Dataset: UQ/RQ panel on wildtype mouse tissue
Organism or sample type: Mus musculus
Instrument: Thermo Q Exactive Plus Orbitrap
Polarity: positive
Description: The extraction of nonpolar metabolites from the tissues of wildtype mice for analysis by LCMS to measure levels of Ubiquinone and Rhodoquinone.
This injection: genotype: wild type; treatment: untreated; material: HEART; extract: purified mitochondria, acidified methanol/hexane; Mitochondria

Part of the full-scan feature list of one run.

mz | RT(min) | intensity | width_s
961.707 | 4.38 | 1.4e4 | 4
712.576 | 4.39 | 2.8e4 | 3
790.589 | 4.39 | 2.7e4 | 10
612.173 | 4.39 | 2.3e4 | 6
782.566 | 4.39 | 2.1e4 | 4
845.652 | 4.39 | 2.0e4 | 10
621.537 | 4.39 | 1.9e4 | 11
840.564 | 4.39 | 1.8e4 | 12
734.062 | 4.39 | 1.5e4 | 8
974.749 | 4.39 | 1.5e4 | 19
767.651 | 4.39 | 1.4e4 | 14
696.632 | 4.40 | 2.8e4 | 4
639.573 | 4.40 | 2.2e4 | 9
944.712 | 4.40 | 1.7e4 | 10
905.664 | 4.40 | 1.5e4 | 4
936.725 | 4.40 | 1.4e4 | 7
666.609 | 4.41 | 3.2e4 | 6
824.680 | 4.41 | 2.8e4 | 8
722.640 | 4.41 | 2.5e4 | 3
990.738 | 4.41 | 1.6e4 | 9
970.753 | 4.41 | 1.5e4 | 6
855.683 | 4.41 | 1.5e4 | 2
844.638 | 4.42 | 2.9e4 | 14
790.572 | 4.42 | 2.9e4 | 10
861.497 | 4.42 | 2.1e4 | 12
708.618 | 4.42 | 2.1e4 | 5
797.662 | 4.42 | 2.1e4 | 19
921.729 | 4.42 | 2.1e4 | 9
895.171 | 4.42 | 1.8e4 | 6
765.505 | 4.42 | 1.7e4 | 6
971.740 | 4.42 | 1.6e4 | 4
783.576 | 4.42 | 1.5e4 | 4
878.690 | 4.42 | 1.5e4 | 4
786.086 | 4.42 | 1.5e4 | 12
651.566 | 4.42 | 1.4e4 | 6
898.733 | 4.42 | 1.4e4 | 7
896.721 | 4.43 | 3.1e4 | 4
829.628 | 4.43 | 2.9e4 | 6
866.146 | 4.43 | 2.6e4 | 8
711.542 | 4.43 | 2.4e4 | 8
